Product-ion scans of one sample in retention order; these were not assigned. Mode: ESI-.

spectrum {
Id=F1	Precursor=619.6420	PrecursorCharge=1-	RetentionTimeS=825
|Ion m/z|Abundance|
|:-:|:-:|
|60.9397|65|
|70.9973|28|
|112.1076|27|
|215.0030|325|
|215.0293|131|
|381.3406|31|
|386.2881|28|
|523.5406|28|
|531.1848|37|
|570.7983|31|
|619.6414|999|
}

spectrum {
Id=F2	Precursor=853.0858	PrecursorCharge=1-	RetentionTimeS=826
|Ion m/z|Abundance|
|:-:|:-:|
|75.9296|90|
|95.8851|90|
|213.0134|192|
|648.9979|106|
|821.3679|115|
|853.0893|999|
}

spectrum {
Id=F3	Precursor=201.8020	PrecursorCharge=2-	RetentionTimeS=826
|Ion m/z|Abundance|
|:-:|:-:|
|159.8932|52|
|164.8357|999|
|166.8328|315|
|201.8020|864|
}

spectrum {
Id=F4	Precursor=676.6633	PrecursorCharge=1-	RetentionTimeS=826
|Ion m/z|Abundance|
|:-:|:-:|
|60.9493|182|
|124.9544|54|
|142.0719|53|
|215.0006|999|
|237.2222|229|
|263.2383|190|
|306.3171|64|
|377.3791|262|
|394.4046|140|
|395.3889|135|
|420.4233|716|
|436.4189|123|
|550.0103|61|
|628.6500|84|
|676.6643|308|
}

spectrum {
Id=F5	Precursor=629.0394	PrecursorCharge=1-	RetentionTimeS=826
|Ion m/z|Abundance|
|:-:|:-:|
|60.9481|31|
|154.0213|13|
|214.9820|172|
|215.0084|56|
|416.0308|15|
|521.0172|19|
|609.0320|35|
|629.0397|999|
}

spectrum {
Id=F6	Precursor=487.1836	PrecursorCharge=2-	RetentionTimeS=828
|Ion m/z|Abundance|
|:-:|:-:|
|60.2268|55|
|60.6252|100|
|73.0397|686|
|78.0795|55|
|85.0395|72|
|173.0583|103|
|218.1180|317|
|259.1066|999|
|376.9052|60|
|426.9806|87|
|437.2679|55|
|466.9860|74|
|487.1838|661|
}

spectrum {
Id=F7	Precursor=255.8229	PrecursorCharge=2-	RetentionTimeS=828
|Ion m/z|Abundance|
|:-:|:-:|
|219.8455|999|
}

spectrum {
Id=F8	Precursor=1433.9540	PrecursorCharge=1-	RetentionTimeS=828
|Ion m/z|Abundance|
|:-:|:-:|
|147.1081|144|
|152.9951|878|
|265.2171|171|
|267.2320|310|
|277.2181|999|
|279.2331|903|
|281.2495|366|
|413.2099|183|
|415.2260|276|
|482.1806|164|
|702.0510|311|
|723.5335|180|
|1224.4301|188|
}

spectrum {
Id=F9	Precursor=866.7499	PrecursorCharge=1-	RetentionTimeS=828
|Ion m/z|Abundance|
|:-:|:-:|
|60.9494|679|
|60.9526|485|
|71.0129|677|
|89.0235|999|
|101.0236|901|
|113.0233|445|
|119.0347|503|
|656.2484|327|
|708.4973|683|
}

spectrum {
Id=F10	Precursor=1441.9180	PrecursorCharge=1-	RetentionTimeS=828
|Ion m/z|Abundance|
|:-:|:-:|
|123.8892|94|
|152.9949|651|
|277.2178|999|
|279.2330|478|
|290.7095|97|
|301.7072|411|
|413.2091|141|
|708.3989|87|
|708.5612|381|
|1160.2258|113|
}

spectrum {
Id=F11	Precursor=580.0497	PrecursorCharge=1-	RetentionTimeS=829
|Ion m/z|Abundance|
|:-:|:-:|
|52.0374|6|
|60.8981|9|
|60.9078|6|
|109.9024|7|
|215.0984|26|
|215.1345|51|
|215.1639|12|
|215.1923|8|
|347.0315|8|
|367.0363|86|
|491.0464|14|
|559.0371|23|
|560.0419|20|
|580.0504|999|
}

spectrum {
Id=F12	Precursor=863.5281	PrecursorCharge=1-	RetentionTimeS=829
|Ion m/z|Abundance|
|:-:|:-:|
|86.0665|303|
|213.0147|631|
|219.0566|999|
|219.0819|632|
|362.3831|356|
|519.0985|395|
}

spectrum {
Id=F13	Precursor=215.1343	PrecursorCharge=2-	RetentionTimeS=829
|Ion m/z|Abundance|
|:-:|:-:|
|60.5931|121|
|64.8353|83|
|73.0361|71|
|89.5877|72|
|95.8069|85|
|99.9251|77|
|116.9952|103|
|122.5768|82|
|125.8725|999|
|128.9948|272|
|145.8382|67|
|147.0045|83|
|151.1171|75|
|153.1281|182|
|157.8622|257|
|159.0417|152|
|164.9960|97|
|166.9922|589|
|167.0074|112|
|171.1019|113|
|175.0005|90|
|182.8602|881|
|194.9878|921|
|195.0070|204|
|197.1181|164|
|219.0789|341|
}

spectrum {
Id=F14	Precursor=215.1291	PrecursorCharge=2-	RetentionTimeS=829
|Ion m/z|Abundance|
|:-:|:-:|
|57.0690|88|
|60.6254|173|
|68.3108|85|
|74.3422|81|
|86.5572|87|
|116.9953|174|
|123.3936|101|
|124.2658|79|
|125.8725|796|
|128.9952|189|
|153.1278|107|
|157.8628|236|
|159.0428|175|
|164.9946|104|
|166.9925|521|
|167.0129|113|
|168.5709|87|
|171.1021|127|
|175.0026|109|
|182.8592|999|
|194.9881|867|
|195.0066|180|
|197.1188|100|
|215.1300|382|
|218.0685|326|
}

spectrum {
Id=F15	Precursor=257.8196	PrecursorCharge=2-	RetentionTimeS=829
|Ion m/z|Abundance|
|:-:|:-:|
|219.8455|450|
|221.8424|999|
|257.8195|32|
}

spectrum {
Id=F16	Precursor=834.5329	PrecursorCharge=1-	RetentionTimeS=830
|Ion m/z|Abundance|
|:-:|:-:|
|60.9473|121|
|60.9504|136|
|78.9581|318|
|96.0751|71|
|152.9956|475|
|283.2655|999|
|419.2591|146|
|648.5552|84|
|701.8866|156|
}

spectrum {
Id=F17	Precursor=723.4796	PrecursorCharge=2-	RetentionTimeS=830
|Ion m/z|Abundance|
|:-:|:-:|
|152.9952|296|
|277.2178|553|
|278.2206|90|
|279.2334|999|
|280.2375|134|
|281.2492|614|
|282.2499|79|
|283.2625|50|
|301.6544|32|
|413.2079|84|
|415.2275|87|
|701.8325|31|
}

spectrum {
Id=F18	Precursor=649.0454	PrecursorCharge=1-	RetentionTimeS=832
|Ion m/z|Abundance|
|:-:|:-:|
|53.9819|10|
|55.9340|10|
|60.9440|13|
|163.9607|10|
|213.0146|25|
|315.3096|13|
|327.0071|11|
|347.0118|20|
|367.0204|19|
|387.0251|22|
|435.0224|195|
|436.0299|15|
|521.0245|12|
|580.0495|19|
|604.8977|11|
|629.0406|25|
|649.0463|999|
}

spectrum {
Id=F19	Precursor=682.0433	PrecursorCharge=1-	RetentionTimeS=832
|Ion m/z|Abundance|
|:-:|:-:|
|60.9507|87|
|70.0152|32|
|143.0109|228|
|205.9543|37|
|213.0147|320|
|229.0086|52|
|229.7453|34|
|239.0117|58|
|242.9058|34|
|409.9790|37|
|453.0334|999|
|523.2381|38|
|576.1417|39|
|649.0408|37|
|650.0566|80|
|661.5243|37|
|682.0439|506|
}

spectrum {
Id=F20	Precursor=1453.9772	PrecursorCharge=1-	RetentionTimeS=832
|Ion m/z|Abundance|
|:-:|:-:|
|106.0648|98|
|152.9955|457|
|184.9643|118|
|277.2173|700|
|279.2331|999|
|281.2469|422|
|344.0872|112|
|837.4755|172|
|1453.9889|188|
}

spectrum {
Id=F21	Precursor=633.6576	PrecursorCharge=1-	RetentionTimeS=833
|Ion m/z|Abundance|
|:-:|:-:|
|53.4909|33|
|60.5981|62|
|82.5594|34|
|218.9479|158|
|633.6573|999|
}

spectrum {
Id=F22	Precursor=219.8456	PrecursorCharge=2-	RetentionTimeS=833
|Ion m/z|Abundance|
|:-:|:-:|
|159.8935|8|
|160.8416|50|
|184.8764|13|
|201.8343|22|
|201.8788|10|
|202.8862|14|
|219.8455|999|
}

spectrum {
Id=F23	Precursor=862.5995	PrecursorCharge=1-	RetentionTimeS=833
|Ion m/z|Abundance|
|:-:|:-:|
|60.9440|999|
|94.0818|500|
|156.1260|508|
|213.0151|963|
|269.6984|630|
|702.3346|886|
|833.3316|668|
}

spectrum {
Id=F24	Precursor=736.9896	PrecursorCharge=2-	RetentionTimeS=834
|Ion m/z|Abundance|
|:-:|:-:|
|152.9952|342|
|277.2178|465|
|278.2189|98|
|279.2332|999|
|280.2367|215|
|281.2489|465|
|282.2529|116|
|303.2318|73|
|305.2491|378|
|306.2506|90|
|307.2646|154|
|316.9744|30|
|413.2097|39|
|415.2255|91|
}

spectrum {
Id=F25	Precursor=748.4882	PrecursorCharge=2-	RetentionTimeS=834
|Ion m/z|Abundance|
|:-:|:-:|
|152.9954|379|
|277.2195|157|
|278.2188|51|
|279.2334|999|
|280.2370|143|
|281.2490|641|
|282.2505|87|
|283.2397|41|
|284.2674|30|
|301.7076|42|
|303.2330|35|
|305.2487|53|
|327.2335|126|
|415.2234|107|
}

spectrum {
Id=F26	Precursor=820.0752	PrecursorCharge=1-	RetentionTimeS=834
|Ion m/z|Abundance|
|:-:|:-:|
|60.9411|178|
|60.9442|289|
|116.9405|139|
|248.2789|180|
|305.2419|146|
|355.9453|170|
|701.8688|255|
|820.0703|999|
}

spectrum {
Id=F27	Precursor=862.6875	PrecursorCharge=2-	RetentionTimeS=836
|Ion m/z|Abundance|
|:-:|:-:|
|60.9427|746|
|67.3131|379|
|70.8852|450|
|83.4934|408|
|117.8048|403|
|137.7216|375|
|175.1369|416|
|213.0135|999|
|213.3912|421|
|228.4352|430|
|267.7137|448|
|301.6557|872|
|691.4622|500|
|701.9918|705|
|851.1320|488|
}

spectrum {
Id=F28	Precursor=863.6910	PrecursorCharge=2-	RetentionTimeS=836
|Ion m/z|Abundance|
|:-:|:-:|
|60.2642|529|
|60.9451|999|
|60.9481|628|
|70.4039|410|
|83.4134|471|
|87.1250|406|
|90.5034|377|
|103.9220|424|
|116.3892|482|
|138.0565|481|
|153.8959|403|
|213.0148|818|
|301.6536|647|
|566.0692|491|
|701.9302|646|
|702.0494|634|
}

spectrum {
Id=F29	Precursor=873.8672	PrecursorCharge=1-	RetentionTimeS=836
|Ion m/z|Abundance|
|:-:|:-:|
|60.9427|388|
|644.0250|167|
|701.8930|172|
|702.0107|218|
|855.8561|231|
|873.8650|999|
}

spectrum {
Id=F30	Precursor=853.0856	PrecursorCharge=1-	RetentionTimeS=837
|Ion m/z|Abundance|
|:-:|:-:|
|150.0815|80|
|213.0150|206|
|299.8822|100|
|313.0507|93|
|853.0886|999|
}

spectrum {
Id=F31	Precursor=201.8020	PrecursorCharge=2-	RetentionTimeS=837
|Ion m/z|Abundance|
|:-:|:-:|
|159.8933|35|
|164.8357|999|
|166.8327|311|
|201.8019|839|
}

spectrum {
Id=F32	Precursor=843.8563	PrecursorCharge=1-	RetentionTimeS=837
|Ion m/z|Abundance|
|:-:|:-:|
|60.9503|118|
|60.9534|185|
|268.1322|93|
|338.7355|86|
|469.0348|105|
|521.6688|101|
|709.3278|271|
|709.4584|122|
|843.8599|999|
}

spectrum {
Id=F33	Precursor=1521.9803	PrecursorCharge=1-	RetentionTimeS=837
|Ion m/z|Abundance|
|:-:|:-:|
|117.5426|85|
|143.3793|103|
|152.9955|869|
|154.6735|107|
|182.4723|102|
|207.5724|105|
|253.2150|102|
|277.2160|226|
|279.2333|999|
|280.2341|149|
|281.2471|363|
|297.6617|105|
|305.2470|214|
|398.3811|121|
|415.2238|214|
|488.3444|108|
|525.2547|101|
|709.5555|362|
|1522.0028|165|
}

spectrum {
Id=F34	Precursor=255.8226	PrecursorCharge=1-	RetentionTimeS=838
|Ion m/z|Abundance|
|:-:|:-:|
|215.0049|34|
|219.8455|999|
}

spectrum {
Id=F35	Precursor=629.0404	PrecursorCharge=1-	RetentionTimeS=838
|Ion m/z|Abundance|
|:-:|:-:|
|117.0637|13|
|140.1323|14|
|195.7870|13|
|218.8768|20|
|218.9028|44|
|367.0234|18|
|505.1403|14|
|541.0258|15|
|629.0391|999|
}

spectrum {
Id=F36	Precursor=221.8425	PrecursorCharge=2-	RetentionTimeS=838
|Ion m/z|Abundance|
|:-:|:-:|
|60.9503|8|
|99.9247|6|
|118.8986|11|
|121.0288|8|
|141.8671|8|
|147.9023|5|
|154.9918|7|
|161.8945|7|
|162.8386|83|
|176.8368|80|
|177.9127|7|
|186.8729|11|
|202.8862|5|
|203.8317|24|
|203.8755|7|
|204.8828|11|
|219.8453|11|
|221.8425|999|
}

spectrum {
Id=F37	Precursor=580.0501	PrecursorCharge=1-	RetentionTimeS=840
|Ion m/z|Abundance|
|:-:|:-:|
|256.0471|7|
|367.0360|85|
|491.0448|14|
|559.0375|15|
|560.0444|15|
|580.0502|999|
}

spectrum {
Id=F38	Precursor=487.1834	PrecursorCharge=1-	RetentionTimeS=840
|Ion m/z|Abundance|
|:-:|:-:|
|73.0397|756|
|87.0566|57|
|173.0589|132|
|201.0538|58|
|217.1046|55|
|219.0697|295|
|228.9651|69|
|259.1066|999|
|349.9004|79|
|400.4122|75|
|426.9920|97|
|446.9930|95|
|466.9906|103|
|487.1836|628|
}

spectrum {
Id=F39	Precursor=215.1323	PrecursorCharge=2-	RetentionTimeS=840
|Ion m/z|Abundance|
|:-:|:-:|
|60.9464|71|
|66.0869|64|
|99.9252|75|
|116.9953|104|
|125.8724|999|
|126.8799|80|
|128.9951|185|
|129.6432|54|
|130.6946|59|
|153.1285|152|
|154.4075|53|
|157.8628|226|
|159.0423|159|
|166.9919|303|
|171.1025|100|
|175.0006|61|
|182.8593|634|
|194.9878|693|
|195.0073|140|
|197.1187|113|
|215.1284|274|
|219.0670|182|
}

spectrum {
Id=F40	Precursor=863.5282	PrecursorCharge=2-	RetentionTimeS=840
|Ion m/z|Abundance|
|:-:|:-:|
|73.9521|178|
|87.5244|187|
|125.7891|212|
|211.4520|227|
|213.0131|426|
|219.0670|999|
|229.6158|221|
|435.0214|283|
|870.8912|195|
}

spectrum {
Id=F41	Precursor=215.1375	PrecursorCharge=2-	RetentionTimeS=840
|Ion m/z|Abundance|
|:-:|:-:|
|60.4614|65|
|60.5922|96|
|62.4868|54|
|63.7405|61|
|83.8905|54|
|103.4851|58|
|116.9952|94|
|125.8725|999|
|126.8802|102|
|127.8691|59|
|128.9955|154|
|153.1276|162|
|157.8618|266|
|159.0421|175|
|166.9928|368|
|167.0081|87|
|171.1024|73|
|182.8596|709|
|194.9877|678|
|195.0065|128|
|197.1185|113|
|201.8662|81|
|219.0510|256|
}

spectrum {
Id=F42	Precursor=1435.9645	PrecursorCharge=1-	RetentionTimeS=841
|Ion m/z|Abundance|
|:-:|:-:|
|100.0751|121|
|152.9951|655|
|184.1176|114|
|265.2173|214|
|267.2318|301|
|277.2156|486|
|279.2330|999|
|281.2463|307|
|708.3016|112|
|708.4321|353|
|816.4855|139|
|942.2809|124|
|1113.9445|118|
}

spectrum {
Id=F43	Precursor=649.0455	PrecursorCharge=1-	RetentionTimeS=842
|Ion m/z|Abundance|
|:-:|:-:|
|60.9450|28|
|82.0054|12|
|176.0334|10|
|213.0145|33|
|301.7043|31|
|306.2857|13|
|327.0084|14|
|347.0133|26|
|367.0186|28|
|387.0260|18|
|434.0242|14|
|435.0233|216|
|436.0334|14|
|476.3217|13|
|580.0457|22|
|629.0370|31|
|643.3790|12|
|649.0461|999|
}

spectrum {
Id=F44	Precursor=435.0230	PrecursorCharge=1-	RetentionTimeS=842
|Ion m/z|Abundance|
|:-:|:-:|
|55.9277|6|
|60.9432|16|
|83.8892|6|
|152.9951|12|
|215.0158|78|
|215.0425|20|
|237.1197|6|
|301.7035|16|
|306.9987|9|
|327.0040|21|
|347.0131|29|
|354.9844|10|
|395.0055|14|
|415.0173|24|
|435.0232|999|
}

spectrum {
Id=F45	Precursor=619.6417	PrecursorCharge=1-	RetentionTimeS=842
|Ion m/z|Abundance|
|:-:|:-:|
|60.9395|67|
|60.9425|49|
|215.0054|441|
|215.0316|140|
|271.9373|42|
|279.3509|37|
|364.9223|42|
|619.6415|999|
}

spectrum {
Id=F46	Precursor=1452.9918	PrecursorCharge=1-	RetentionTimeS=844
|Ion m/z|Abundance|
|:-:|:-:|
|152.9946|813|
|218.9329|342|
|218.9575|273|
|255.8927|150|
|277.2149|429|
|279.2328|999|
|280.2372|764|
|281.2444|470|
|282.2450|137|
|415.2227|249|
}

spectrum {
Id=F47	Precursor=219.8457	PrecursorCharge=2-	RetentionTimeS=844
|Ion m/z|Abundance|
|:-:|:-:|
|143.8984|5|
|159.8931|8|
|160.8415|66|
|184.8763|12|
|201.8344|26|
|201.8794|12|
|202.8873|16|
|219.8455|999|
|237.8565|6|
}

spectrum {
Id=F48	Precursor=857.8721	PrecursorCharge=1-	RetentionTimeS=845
|Ion m/z|Abundance|
|:-:|:-:|
|60.9459|362|
|78.9580|252|
|154.9075|150|
|281.2492|211|
|400.8864|144|
|701.9985|280|
|857.8749|999|
}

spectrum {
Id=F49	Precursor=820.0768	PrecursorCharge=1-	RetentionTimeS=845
|Ion m/z|Abundance|
|:-:|:-:|
|60.9487|347|
|63.0586|141|
|78.9580|149|
|701.6545|164|
|701.7733|222|
|820.0800|999|
}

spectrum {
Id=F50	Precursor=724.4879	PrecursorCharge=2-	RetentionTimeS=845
|Ion m/z|Abundance|
|:-:|:-:|
|152.9953|262|
|277.2173|302|
|278.2184|70|
|279.2334|999|
|280.2363|155|
|281.2490|851|
|282.2536|126|
|413.2101|31|
|415.2239|72|
|701.6265|36|
}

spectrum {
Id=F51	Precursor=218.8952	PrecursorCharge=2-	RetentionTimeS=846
|Ion m/z|Abundance|
|:-:|:-:|
|52.9191|87|
|54.0199|92|
|54.3414|84|
|60.8558|189|
|61.9874|202|
|67.8608|86|
|93.0944|84|
|102.6473|94|
|104.9950|106|
|132.9902|158|
|154.9919|132|
|158.8931|120|
|160.8419|359|
|170.9879|275|
|174.9904|749|
|175.0381|156|
|178.9927|418|
|190.9928|202|
|198.9822|383|
|199.0002|564|
|199.0180|114|
|201.8352|185|
|202.8875|147|
|215.2861|352|
|215.3121|999|
}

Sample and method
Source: Danio rerio
Acquired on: Thermo Q Exactive HF-X Orbitrap
Method: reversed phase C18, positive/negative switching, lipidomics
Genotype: tango2 mutant
Time: 4 weeks
Material: muscle
This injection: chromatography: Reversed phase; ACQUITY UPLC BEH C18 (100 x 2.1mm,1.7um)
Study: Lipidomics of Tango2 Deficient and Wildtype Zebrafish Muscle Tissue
